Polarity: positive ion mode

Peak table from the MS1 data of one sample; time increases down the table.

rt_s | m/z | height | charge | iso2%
663 | 184.009 | 5.8e4 | - | -
663 | 212.084 | 5.5e4 | - | -
663 | 212.105 | 4.5e4 | - | -
663 | 345.043 | 4.5e4 | - | -
663 | 360.139 | 4.4e4 | - | -
663 | 591.003 | 4.3e4 | - | -
663 | 227.054 | 3.7e4 | - | -
663 | 378.102 | 3.7e4 | - | -
665 | 618.072 | 4.1e5 | - | -
665 | 342.102 | 2.8e5 | - | -
665 | 617.821 | 2.7e5 | 2 | -
665 | 706.367 | 2.3e5 | - | -
665 | 525.030 | 1.2e5 | - | -
665 | 546.999 | 1.0e5 | - | -
665 | 139.018 | 8.8e4 | - | -
665 | 200.055 | 7.3e4 | - | -
665 | 294.081 | 7.3e4 | - | -
665 | 337.087 | 5.7e4 | - | -
665 | 987.911 | 5.0e4 | - | -
665 | 249.060 | 5.0e4 | - | -
665 | 182.045 | 4.5e4 | - | -
665 | 347.072 | 4.1e4 | - | -
665 | 329.061 | 4.1e4 | - | -
666 | 830.424 | 2.0e5 | 3 | -
666 | 194.085 | 1.3e5 | - | -
666 | 823.427 | 9.5e4 | 2 | -
666 | 560.924 | 8.8e4 | - | -
666 | 708.365 | 7.5e4 | - | -
666 | 574.991 | 6.4e4 | - | -
666 | 527.023 | 6.1e4 | - | -
666 | 545.959 | 6.0e4 | - | -
666 | 620.197 | 5.5e4 | - | -
666 | 305.050 | 4.9e4 | - | -
666 | 128.034 | 4.6e4 | - | -
666 | 362.071 | 4.5e4 | - | -
668 | 333.045 | 4.6e5 | 1 | -
668 | 617.947 | 4.1e5 | - | -
668 | 239.139 | 2.8e5 | - | -
668 | 618.197 | 2.7e5 | - | -
668 | 192.050 | 2.3e5 | - | -
668 | 278.087 | 2.2e5 | - | -
668 | 247.092 | 1.7e5 | - | -
668 | 706.510 | 1.7e5 | - | -
668 | 133.061 | 1.6e5 | - | -
668 | 208.045 | 1.5e5 | - | -
668 | 190.035 | 1.5e5 | - | -
668 | 324.092 | 1.4e5 | - | -
668 | 233.077 | 1.4e5 | - | -
668 | 321.092 | 1.3e5 | - | -
668 | 137.059 | 1.3e5 | - | -
668 | 147.076 | 1.2e5 | - | -
668 | 275.087 | 1.2e5 | - | -
668 | 200.040 | 1.2e5 | - | -
668 | 154.074 | 1.1e5 | - | -
668 | 257.076 | 1.1e5 | - | -
668 | 232.081 | 1.1e5 | - | -
668 | 165.051 | 1.0e5 | - | -
668 | 905.825 | 1.0e5 | - | -
668 | 759.974 | 9.9e4 | - | -
668 | 185.092 | 9.7e4 | - | -
668 | 830.924 | 9.4e4 | - | -
668 | 332.061 | 9.4e4 | - | -
668 | 260.076 | 9.2e4 | - | -
668 | 823.594 | 9.2e4 | - | -
668 | 185.056 | 8.8e4 | - | -
668 | 708.509 | 8.6e4 | - | -
668 | 289.055 | 8.5e4 | - | -
668 | 601.952 | 8.5e4 | - | -
668 | 319.077 | 8.1e4 | - | -
668 | 144.029 | 7.9e4 | - | -
668 | 163.071 | 7.9e4 | - | -
668 | 173.056 | 7.8e4 | - | -
668 | 303.082 | 7.5e4 | - | -
668 | 831.841 | 7.5e4 | - | -
668 | 175.071 | 6.9e4 | - | -
668 | 276.071 | 6.2e4 | - | -
668 | 712.078 | 6.0e4 | - | -
668 | 766.545 | 5.6e4 | - | -
668 | 155.045 | 5.6e4 | - | -
668 | 162.040 | 5.5e4 | - | -
668 | 322.077 | 5.4e4 | - | -
668 | 135.040 | 5.3e4 | - | -
668 | 548.995 | 5.1e4 | - | -
668 | 291.082 | 5.0e4 | - | -
668 | 150.065 | 4.9e4 | - | -
668 | 178.071 | 4.7e4 | - | -
668 | 603.946 | 4.7e4 | - | -
668 | 257.044 | 4.6e4 | - | -
668 | 259.044 | 4.6e4 | - | -
668 | 284.294 | 4.5e4 | - | -
668 | 168.069 | 4.3e4 | - | -
668 | 323.108 | 4.1e4 | - | -
668 | 213.094 | 4.1e4 | - | -
668 | 219.050 | 4.1e4 | - | -
668 | 201.087 | 3.9e4 | - | -
669 | 706.224 | 3.7e5 | - | -
669 | 348.070 | 3.7e5 | - | -
669 | 706.081 | 3.3e5 | - | -
669 | 463.112 | 1.2e5 | - | -
669 | 753.970 | 1.1e5 | - | -
669 | 365.082 | 1.1e5 | - | -
669 | 705.794 | 9.1e4 | - | -
669 | 830.257 | 8.6e4 | - | -
669 | 831.923 | 8.5e4 | - | -
669 | 231.061 | 8.2e4 | - | -
669 | 454.997 | 7.1e4 | - | -
669 | 452.103 | 5.4e4 | - | -
669 | 620.322 | 5.3e4 | - | -
669 | 563.922 | 5.3e4 | - | -
669 | 755.963 | 4.9e4 | - | -
669 | 711.864 | 4.7e4 | - | -
669 | 407.129 | 4.6e4 | - | -
669 | 307.065 | 4.4e4 | - | -
669 | 410.122 | 4.4e4 | - | -
669 | 189.051 | 4.3e4 | - | -
669 | 741.036 | 4.3e4 | - | -
669 | 81.998 | 4.3e4 | - | -
669 | 272.037 | 3.8e4 | - | -
671 | 830.591 | 2.3e5 | - | -
671 | 830.507 | 2.2e5 | - | -
671 | 224.076 | 1.5e5 | - | -
671 | 766.774 | 1.2e5 | - | -
671 | 619.947 | 8.6e4 | - | -
671 | 708.652 | 7.9e4 | - | -
671 | 241.067 | 7.8e4 | - | -
671 | 767.006 | 7.5e4 | - | -
671 | 906.280 | 6.9e4 | - | -
671 | 97.027 | 5.8e4 | - | -
671 | 382.097 | 5.1e4 | - | -
671 | 426.091 | 4.6e4 | - | -
671 | 567.061 | 4.0e4 | - | -
671 | 437.092 | 3.8e4 | - | -
672 | 207.061 | 2.8e5 | - | -
672 | 288.071 | 1.9e5 | - | -
672 | 137.065 | 1.2e5 | - | -
672 | 191.019 | 1.0e5 | - | -
672 | 905.917 | 1.0e5 | - | -
672 | 97.029 | 8.5e4 | - | -
672 | 618.573 | 8.4e4 | - | -
672 | 766.929 | 7.6e4 | - | -
672 | 568.059 | 7.1e4 | - | -
672 | 256.263 | 5.8e4 | - | -
672 | 831.091 | 5.6e4 | - | -
672 | 216.018 | 4.9e4 | - | -
672 | 313.051 | 4.8e4 | - | -
672 | 366.066 | 4.3e4 | - | -
672 | 760.975 | 4.0e4 | - | -
674 | 423.032 | 4.1e5 | 1 | -
674 | 441.067 | 3.2e5 | - | -
674 | 422.035 | 3.1e5 | - | -
674 | 350.073 | 1.7e5 | - | -
674 | 225.072 | 1.7e5 | - | -
674 | 458.022 | 1.2e5 | - | -
674 | 350.063 | 1.2e5 | - | -
674 | 172.116 | 1.1e5 | - | -
674 | 823.761 | 9.8e4 | - | -
674 | 349.087 | 9.3e4 | - | -
674 | 351.103 | 7.4e4 | - | -
674 | 761.970 | 7.1e4 | - | -
674 | 905.734 | 6.5e4 | - | -
674 | 683.070 | 5.7e4 | - | -
674 | 228.123 | 5.6e4 | - | -
674 | 212.105 | 5.1e4 | - | -
674 | 336.056 | 4.5e4 | - | -
674 | 913.003 | 4.5e4 | - | -
674 | 319.029 | 3.7e4 | - | -
674 | 892.287 | 3.7e4 | - | -
675 | 529.987 | 2.8e5 | - | -
675 | 191.066 | 2.5e5 | - | -
675 | 481.123 | 2.3e5 | 1 | -
675 | 369.100 | 2.1e5 | - | -
675 | 340.087 | 2.1e5 | - | -
675 | 261.060 | 1.6e5 | - | -
675 | 590.041 | 1.3e5 | - | -
675 | 830.841 | 1.2e5 | 1 | -
675 | 620.072 | 1.2e5 | - | -
675 | 476.033 | 9.7e4 | - | -
675 | 356.058 | 9.2e4 | - | -
675 | 296.097 | 8.4e4 | - | -
675 | 331.077 | 7.6e4 | - | -
675 | 156.029 | 7.4e4 | - | -
675 | 427.988 | 5.2e4 | - | -
675 | 176.038 | 5.0e4 | - | -
675 | 988.513 | 4.6e4 | - | -
675 | 240.142 | 4.3e4 | - | -
677 | 366.096 | 2.9e5 | - | -
677 | 830.340 | 1.6e5 | 3 | -
677 | 364.098 | 1.4e5 | - | -
677 | 832.008 | 9.2e4 | - | -
677 | 708.222 | 5.7e4 | - | -
677 | 212.105 | 5.3e4 | - | -
678 | 174.040 | 4.5e5 | - | -
678 | 484.129 | 1.5e5 | - | -
678 | 589.044 | 1.1e5 | - | -
678 | 303.047 | 1.1e5 | - | -
678 | 361.087 | 1.1e5 | - | -
678 | 351.066 | 1.1e5 | - | -
678 | 190.107 | 9.4e4 | - | -
678 | 279.071 | 7.9e4 | - | -
678 | 766.620 | 7.7e4 | - | -
